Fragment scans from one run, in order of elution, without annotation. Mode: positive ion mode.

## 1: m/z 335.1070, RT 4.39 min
{"peaks": [[335.1038, 51], [321.0827, 19], [320.1204, 17], [319.1480, 17], [305.1494, 19], [305.1351, 62], [298.1320, 100], [295.0805, 23], [294.1628, 17], [292.1442, 19], [291.1095, 26], [275.1210, 24], [268.1215, 55], [257.1194, 24], [238.1077, 18]]}

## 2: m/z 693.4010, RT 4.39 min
{"peaks": [[678.2397, 17], [677.3574, 18], [676.3846, 50], [675.3873, 75], [675.2913, 20], [675.2497, 16], [659.3866, 25], [511.3429, 17], [510.3424, 100], [507.1705, 16], [402.2803, 24], [385.2779, 23], [384.2780, 78], [384.2623, 33], [366.2653, 19], [342.2680, 16], [338.2683, 20], [324.2545, 27], [320.2661, 18], [306.2389, 37], [296.2563, 62], [292.1142, 24], [278.2485, 16], [274.1086, 63], [246.1191, 19], [229.1622, 15], [166.0501, 23], [154.0841, 15], [135.0433, 33], [109.0646, 48]]}

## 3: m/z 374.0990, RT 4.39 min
{"peaks": [[358.2166, 60], [358.1446, 39], [358.1078, 46], [357.2158, 60], [357.1147, 66], [356.2620, 41], [346.1212, 64], [340.1103, 51], [333.2516, 59], [333.2361, 100], [333.0743, 49], [332.1570, 56], [329.0944, 49], [318.0615, 86], [315.2089, 83], [301.2254, 63], [244.1960, 43]]}

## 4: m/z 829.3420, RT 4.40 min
{"peaks": [[813.3899, 26], [813.3250, 32], [812.3043, 40], [812.2261, 28], [811.3130, 39], [810.3894, 20], [799.3049, 26], [799.2677, 28], [798.3022, 45], [797.2879, 100], [783.2849, 26], [735.4559, 19], [728.2542, 23], [644.2639, 22], [641.1234, 18], [636.2083, 21], [614.2279, 27], [606.2454, 19], [593.1986, 20], [582.1550, 22], [571.1843, 29], [558.2512, 21], [526.0936, 21], [512.1903, 19], [503.1898, 24], [485.1410, 18], [473.1331, 19], [372.1046, 28], [319.1388, 44], [288.1212, 36], [274.1150, 35], [273.0762, 20], [262.1038, 21], [248.0930, 19], [140.0720, 23], [109.0625, 24]]}

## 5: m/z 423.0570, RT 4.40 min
{"peaks": [[407.2803, 61], [407.1485, 39], [407.0892, 44], [406.1701, 39], [405.2740, 39], [405.2413, 42], [405.2164, 49], [405.1977, 37], [404.2318, 36], [392.1157, 100], [381.1643, 37], [381.0988, 45], [380.1949, 38], [378.1575, 62], [371.0567, 49], [365.1329, 36], [364.1267, 54], [312.0957, 41]]}

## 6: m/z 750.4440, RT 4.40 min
{"peaks": [[750.4338, 100], [734.3405, 15], [734.2885, 18], [733.4064, 8], [733.3524, 10], [733.2692, 9], [732.4114, 10], [732.2498, 19], [721.2586, 8], [720.2575, 10], [717.3988, 8], [717.2684, 9], [707.2668, 10], [680.2060, 9], [653.1974, 10], [651.3132, 8], [638.3800, 9], [636.3689, 25], [635.3399, 8], [621.3297, 8], [619.3435, 19], [604.1852, 11], [603.1443, 10], [591.2809, 9], [397.1050, 8], [392.1925, 10], [386.1379, 8], [322.0914, 9], [252.1499, 8], [229.1454, 9], [204.1064, 17], [135.0498, 8]]}

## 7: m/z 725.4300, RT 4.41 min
{"peaks": [[708.4143, 8], [707.4066, 17], [690.4035, 4], [689.3981, 11], [671.3903, 5], [402.2847, 15], [385.2773, 13], [384.2741, 49], [356.2805, 7], [324.2527, 10], [320.2597, 7], [306.1342, 4], [296.2602, 14], [289.1271, 17], [288.1230, 100], [278.2379, 4], [262.1041, 11], [260.1287, 7], [180.0655, 19], [135.0437, 8], [109.0651, 40]]}

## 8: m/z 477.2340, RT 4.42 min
{"peaks": [[462.2087, 29], [461.2614, 22], [461.1912, 32], [461.1356, 22], [460.1785, 30], [459.1367, 23], [458.1540, 21], [450.2061, 22], [448.2060, 35], [432.2261, 24], [431.1977, 26], [419.1463, 23], [397.1288, 23], [378.1441, 23], [365.2016, 31], [360.1412, 28], [337.1783, 27], [332.1473, 100], [316.2901, 29], [311.1057, 29], [193.1218, 35], [81.0331, 28]]}

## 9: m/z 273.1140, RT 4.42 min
{"peaks": [[259.1382, 5], [258.0649, 8], [258.0103, 15], [257.0091, 100], [255.0658, 6], [245.1134, 5], [242.1361, 5], [241.1345, 17], [235.1689, 40], [231.1041, 5], [229.0861, 5], [229.0107, 5], [177.1296, 4], [166.0490, 5], [133.0939, 4]]}

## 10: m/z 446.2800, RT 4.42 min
{"peaks": [[430.3054, 28], [430.2002, 29], [430.1692, 31], [429.2018, 28], [428.3126, 50], [428.2935, 100], [428.2563, 23], [428.1550, 26], [427.2896, 39], [413.1941, 22], [404.1610, 28], [403.1986, 24], [400.3032, 87], [387.2982, 29], [386.2856, 69], [383.2939, 23], [382.2894, 41], [374.1234, 31], [368.2730, 29], [340.2907, 22], [321.2422, 23], [168.1064, 32]]}

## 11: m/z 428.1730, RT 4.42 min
{"peaks": [[412.3002, 40], [412.1823, 26], [411.2346, 37], [411.2065, 44], [411.1807, 78], [411.1497, 25], [401.1895, 29], [386.1790, 30], [385.2802, 43], [385.2643, 26], [369.1658, 24], [367.2706, 90], [352.1811, 24], [351.1635, 100], [342.0992, 28], [321.2575, 42], [279.2542, 29], [278.2468, 24], [268.1705, 30]]}

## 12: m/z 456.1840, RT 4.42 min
{"peaks": [[456.1774, 100], [441.3181, 30], [441.2921, 18], [441.2165, 18], [440.1928, 25], [440.1276, 15], [439.2762, 17], [437.2666, 17], [421.2775, 16], [419.2599, 12], [417.1722, 13], [416.1975, 13], [411.1797, 15], [411.1591, 14], [397.1483, 13], [328.1990, 16], [312.2074, 16], [273.1408, 13], [262.1406, 17], [261.1960, 16]]}

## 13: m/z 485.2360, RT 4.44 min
{"peaks": [[469.2402, 6], [469.1755, 7], [468.2393, 7], [447.3060, 22], [444.1438, 8], [442.2269, 8], [382.1678, 8], [373.1252, 22], [369.1533, 13], [368.1483, 46], [355.1737, 6], [352.1279, 20], [351.1228, 100], [325.1289, 6], [324.1269, 10], [323.1272, 37], [298.0670, 11], [288.1241, 6], [283.0602, 6], [281.0427, 15], [274.0964, 6], [255.0632, 11], [253.0517, 10]]}

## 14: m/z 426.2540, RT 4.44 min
{"peaks": [[411.2916, 41], [410.2861, 72], [410.1385, 64], [407.2933, 48], [387.1429, 50], [385.2627, 40], [384.2744, 100], [383.1531, 45], [382.2900, 56], [371.1118, 50], [368.2861, 39], [366.2766, 42], [366.2582, 46], [336.1981, 64], [322.2756, 39], [320.2585, 89], [237.1014, 42]]}

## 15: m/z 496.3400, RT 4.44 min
{"peaks": [[481.2446, 11], [480.3585, 15], [480.2455, 9], [480.2238, 13], [479.3594, 31], [479.3288, 11], [479.2627, 7], [479.2268, 11], [478.3533, 100], [458.0966, 7], [366.1583, 10], [356.1598, 10], [355.1551, 36], [313.1015, 7], [304.1544, 10], [237.1498, 10], [236.1490, 91]]}

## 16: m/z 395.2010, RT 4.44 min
{"peaks": [[395.1956, 42], [380.2787, 23], [380.2220, 100], [378.2288, 27], [377.2876, 18], [367.0820, 48], [365.2239, 28], [356.1405, 16], [355.1598, 27], [354.1639, 28], [354.1451, 49], [353.0631, 24], [351.0849, 18], [339.0848, 16], [338.2672, 30], [338.2101, 43], [337.1448, 19], [336.1366, 38], [335.2165, 28], [320.2632, 21], [309.0746, 30], [306.2403, 16], [278.2421, 15], [251.1811, 16]]}

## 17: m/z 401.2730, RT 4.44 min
{"peaks": [[386.2697, 58], [386.1818, 22], [385.2780, 21], [384.2757, 100], [384.1864, 24], [382.2918, 20], [363.1746, 22], [362.2607, 22], [361.1448, 23], [360.2687, 41], [340.2851, 39], [324.2475, 26], [280.2697, 28], [280.2558, 21], [278.2486, 43], [246.1479, 23]]}

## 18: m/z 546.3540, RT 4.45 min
{"peaks": [[546.3606, 100], [532.1613, 7], [531.3060, 9], [530.3178, 7], [530.1432, 13], [528.3747, 23], [528.3422, 11], [528.1609, 11], [515.1486, 15], [514.1480, 51], [502.1516, 20], [500.3599, 16], [487.3479, 12], [486.3434, 41], [482.3531, 7], [436.0731, 11], [435.0758, 37], [435.0580, 16], [351.0826, 10], [339.0837, 7], [309.0759, 19], [236.1423, 8]]}

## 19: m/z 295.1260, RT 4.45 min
{"peaks": [[281.0457, 15], [280.2665, 24], [279.2467, 17], [279.1075, 26], [278.2491, 100], [278.0968, 17], [277.1304, 27], [269.1639, 34], [268.0984, 17], [266.1190, 17], [257.0058, 29], [255.1160, 20], [254.0763, 23], [251.1762, 36], [251.1051, 17], [229.0127, 19], [221.1262, 16], [217.1008, 18]]}

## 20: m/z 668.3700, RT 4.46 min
{"peaks": [[653.2043, 13], [652.4012, 6], [651.3822, 12], [650.3820, 43], [649.4122, 8], [637.1752, 6], [636.1782, 11], [635.1999, 6], [626.3912, 10], [625.3898, 21], [625.3631, 5], [556.3325, 14], [555.3259, 42], [554.3228, 100], [539.3092, 8], [538.2951, 18], [537.2969, 46], [514.1491, 11], [496.1355, 5], [468.1384, 6], [390.2086, 10], [372.2009, 4], [360.2725, 4], [346.2587, 15], [345.2542, 66], [342.2631, 6], [314.2677, 8], [296.2589, 4], [291.1449, 5], [290.1376, 12], [288.1233, 7], [180.0639, 9], [157.0877, 5], [154.0866, 4], [111.0800, 7]]}

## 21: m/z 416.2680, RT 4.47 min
{"peaks": [[416.2733, 80], [401.2509, 38], [400.1559, 31], [399.1906, 29], [398.3004, 45], [398.2816, 88], [377.1291, 46], [375.1801, 42], [375.1319, 29], [374.1359, 46], [306.2437, 48], [295.2321, 29], [278.2508, 47], [273.1531, 40], [161.1104, 100]]}

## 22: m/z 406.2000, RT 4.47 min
{"peaks": [[392.1499, 21], [391.1685, 19], [390.1752, 19], [389.1416, 22], [388.1316, 16], [387.2627, 31], [374.2667, 15], [348.1184, 15], [325.0778, 19], [324.1076, 25], [323.1031, 100], [293.1492, 15]]}

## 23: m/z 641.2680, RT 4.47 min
{"peaks": [[641.2603, 100], [626.3604, 19], [625.3599, 25], [625.3108, 34], [625.2145, 13], [624.3026, 23], [624.2529, 24], [624.2158, 12], [623.2657, 23], [622.2411, 13], [612.2293, 12], [612.1732, 12], [609.3222, 14], [609.1393, 39], [605.2493, 14], [541.0834, 13], [529.2346, 12], [529.0950, 12], [511.0699, 14], [434.1534, 20], [427.0885, 19], [399.0873, 12], [398.0954, 13], [324.1177, 23], [314.1329, 13]]}

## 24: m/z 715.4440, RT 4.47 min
{"peaks": [[699.2202, 20], [697.4136, 42], [696.3881, 21], [686.2582, 19], [685.2258, 21], [684.4135, 25], [684.3116, 24], [683.4057, 36], [683.3350, 17], [673.3593, 25], [665.4152, 22], [658.1655, 21], [488.1900, 35], [488.1666, 37], [361.2784, 22], [360.2742, 100], [342.2644, 63], [314.2777, 22], [306.1317, 30], [296.2591, 28], [289.1260, 24], [288.1235, 52], [154.0898, 18], [135.0443, 92], [109.0644, 36]]}

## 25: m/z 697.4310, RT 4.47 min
{"peaks": [[682.4032, 34], [681.2644, 18], [679.3324, 13], [679.2768, 13], [668.4003, 16], [667.3981, 21], [666.3974, 13], [665.4011, 78], [647.3795, 22], [586.3483, 79], [569.3137, 22], [501.2045, 13], [486.3448, 16], [361.2764, 28], [360.2744, 100], [345.2597, 17], [345.2398, 13], [343.2643, 19], [342.2635, 87], [324.2473, 18], [315.2810, 21], [314.2695, 32], [298.2806, 16], [297.2589, 12], [296.2588, 49], [289.1293, 17], [288.1239, 48], [280.2647, 24], [262.0998, 15], [180.0647, 19], [135.0453, 18], [109.0645, 48]]}

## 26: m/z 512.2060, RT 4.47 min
{"peaks": [[512.2104, 100], [497.3663, 14], [497.2723, 13], [496.3748, 13], [496.3475, 21], [496.2735, 17], [496.2269, 18], [496.1846, 14], [495.2794, 14], [495.2474, 16], [495.1313, 13], [494.3551, 26], [494.3026, 14], [494.2153, 32], [480.1758, 18], [470.1793, 15], [452.3677, 12], [444.1676, 11], [371.1814, 12], [331.2357, 17], [279.2261, 14], [236.1499, 13], [135.0438, 11]]}

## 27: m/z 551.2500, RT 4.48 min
{"peaks": [[537.2932, 14], [536.2615, 19], [536.1990, 14], [535.2938, 18], [535.2513, 22], [535.2166, 14], [534.2722, 53], [534.2487, 14], [534.1891, 11], [533.2630, 100], [532.2880, 13], [522.2146, 14], [513.2748, 13], [513.2035, 10], [511.2573, 19], [510.2405, 12], [504.1935, 11], [495.1310, 13], [493.2596, 31], [465.2441, 12], [451.1734, 11], [450.1892, 26], [412.2159, 11], [271.1325, 29]]}

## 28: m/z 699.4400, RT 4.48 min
{"peaks": [[699.4316, 13], [683.4044, 15], [683.2405, 21], [683.1870, 9], [682.3965, 37], [670.3002, 10], [669.3945, 10], [669.1874, 9], [668.4038, 16], [668.3707, 10], [668.2941, 10], [659.2311, 10], [657.2359, 19], [656.2359, 13], [655.2507, 9], [639.4041, 11], [639.2856, 9], [639.2518, 11], [608.2171, 12], [587.3417, 22], [586.3481, 100], [570.3315, 10], [569.3218, 37], [531.1501, 10], [441.1313, 10], [360.2721, 18], [346.2578, 10], [345.2533, 51], [314.2737, 11], [288.1238, 14], [262.1092, 9], [154.0835, 16]]}

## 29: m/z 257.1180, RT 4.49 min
{"peaks": [[242.1093, 16], [241.0411, 9], [228.1359, 15], [228.1236, 17], [228.0918, 9], [216.0776, 11], [213.1404, 16], [200.1000, 9], [199.1215, 9], [196.0746, 9], [183.0641, 8], [174.1119, 12], [173.1054, 8], [153.1019, 100], [105.0705, 25], [69.0462, 9]]}

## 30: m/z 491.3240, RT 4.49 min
{"peaks": [[476.1964, 90], [475.2937, 66], [475.2088, 54], [466.1707, 53], [459.3190, 100], [422.1822, 60], [419.1786, 89], [412.1794, 62], [404.1263, 65], [399.1395, 53], [345.1082, 58], [335.1690, 56], [334.1591, 89], [333.1648, 58], [308.1292, 83], [300.1525, 55], [243.1695, 76]]}

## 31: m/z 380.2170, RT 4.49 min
{"peaks": [[362.1217, 16], [361.1385, 18], [337.1592, 16], [300.0865, 19], [293.1100, 14], [249.1563, 22], [221.1651, 33], [154.1058, 19], [153.1046, 100], [111.0577, 15]]}

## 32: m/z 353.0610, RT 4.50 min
{"peaks": [[339.0865, 25], [338.1112, 76], [338.0803, 47], [335.1675, 26], [335.0869, 30], [334.1537, 40], [327.1365, 26], [325.0999, 100], [315.9543, 26], [312.0625, 38], [311.1409, 25], [310.1070, 24], [308.1626, 33], [308.1060, 33], [296.1238, 34], [278.1285, 31], [273.9813, 26], [257.1234, 37]]}

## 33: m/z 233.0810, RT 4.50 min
{"peaks": [[221.1215, 41], [220.1199, 48], [219.1262, 50], [218.1080, 83], [217.0963, 100], [217.0499, 41], [216.0899, 39], [215.1141, 79], [215.0700, 63], [214.0874, 40], [208.0822, 43], [206.0756, 56], [205.1066, 42], [195.0940, 93], [195.0829, 57], [193.9329, 53], [191.1185, 73], [181.0952, 46], [161.0999, 68], [146.1002, 46], [110.0609, 37]]}

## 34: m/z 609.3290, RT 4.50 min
{"peaks": [[609.3367, 100], [593.2793, 3], [593.2315, 4], [592.3082, 3], [592.2681, 2], [592.1989, 2], [591.3002, 3], [591.2253, 4], [591.1807, 2], [579.2744, 2], [579.2484, 2], [578.1701, 2], [576.2121, 2], [569.1664, 3], [568.1762, 2], [509.2250, 2], [492.2241, 2], [483.2157, 2], [466.1664, 2], [447.1611, 2], [447.1371, 2], [430.1558, 2], [422.1627, 2], [416.1915, 2], [380.1741, 2], [367.0730, 2], [333.2175, 3], [180.0668, 2], [151.0795, 2], [109.0623, 3]]}

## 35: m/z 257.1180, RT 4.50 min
{"peaks": [[257.1179, 100], [243.1134, 16], [242.1057, 12], [242.0841, 11], [242.0486, 17], [241.0952, 10], [241.0790, 21], [241.0463, 13], [238.1251, 18], [230.1003, 10], [229.1105, 10], [228.1424, 9], [219.0085, 9], [214.0981, 14], [213.1354, 10], [201.1031, 10], [188.0654, 10], [187.0819, 10], [160.0757, 10], [153.1026, 62], [105.0722, 14]]}

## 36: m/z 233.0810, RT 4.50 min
{"peaks": [[233.0804, 100], [220.1227, 13], [218.1103, 10], [215.0318, 12], [208.0707, 8], [206.1044, 15], [205.0984, 15], [202.0737, 8], [195.9212, 8], [195.1231, 10], [195.0867, 49], [195.0619, 9], [193.9335, 14], [191.0789, 14], [181.1000, 8], [178.0870, 14], [178.0738, 13], [160.0992, 9], [122.0870, 8]]}

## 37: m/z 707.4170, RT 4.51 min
{"peaks": [[707.4066, 40], [691.4089, 18], [690.4055, 35], [689.3999, 53], [689.3365, 9], [688.3281, 13], [671.3807, 9], [670.3253, 9], [528.3552, 18], [511.3482, 12], [510.3414, 48], [494.3582, 11], [494.3357, 10], [402.2857, 30], [385.2779, 24], [384.2713, 100], [366.2587, 9], [342.2638, 24], [338.2672, 20], [324.2492, 26], [320.2595, 24], [308.1495, 11], [306.2403, 17], [306.1338, 19], [296.2568, 28], [290.1365, 15], [289.1319, 12], [288.1258, 63], [280.2625, 9], [278.2458, 19], [193.0473, 13], [180.0667, 22], [154.0868, 15], [135.0452, 20], [109.0659, 15]]}

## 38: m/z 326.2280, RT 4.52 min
{"peaks": [[311.1494, 4], [311.0923, 10], [310.0712, 5], [309.0737, 17], [308.2564, 21], [308.1283, 6], [307.1370, 15], [300.1664, 5], [297.1116, 6], [297.0747, 4], [285.1017, 13], [284.0883, 5], [282.1491, 4], [281.2680, 23], [280.2642, 100]]}

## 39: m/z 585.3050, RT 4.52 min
{"peaks": [[570.2485, 35], [569.3261, 27], [569.2967, 29], [569.2512, 27], [568.3204, 47], [568.2655, 57], [568.2205, 26], [567.2960, 42], [567.2210, 77], [566.1843, 43], [556.2101, 31], [543.2772, 27], [541.2538, 25], [538.2164, 28], [486.2144, 69], [472.2096, 25], [468.1948, 30], [440.1892, 25], [329.1394, 29], [292.1408, 100], [279.2035, 57], [246.1129, 30], [168.1052, 25], [160.1322, 25]]}

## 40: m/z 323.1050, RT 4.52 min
{"peaks": [[309.0731, 12], [308.2607, 17], [308.0923, 7], [307.1419, 10], [307.1003, 8], [307.0626, 9], [306.1118, 9], [305.1580, 7], [305.1304, 7], [304.1546, 14], [297.0721, 6], [295.0906, 9], [285.1056, 13], [282.1093, 8], [281.1088, 7], [280.2634, 100], [267.1060, 7], [251.1244, 35], [250.1004, 7]]}

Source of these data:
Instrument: Xevo TQ MS
Run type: pooled QC
Study: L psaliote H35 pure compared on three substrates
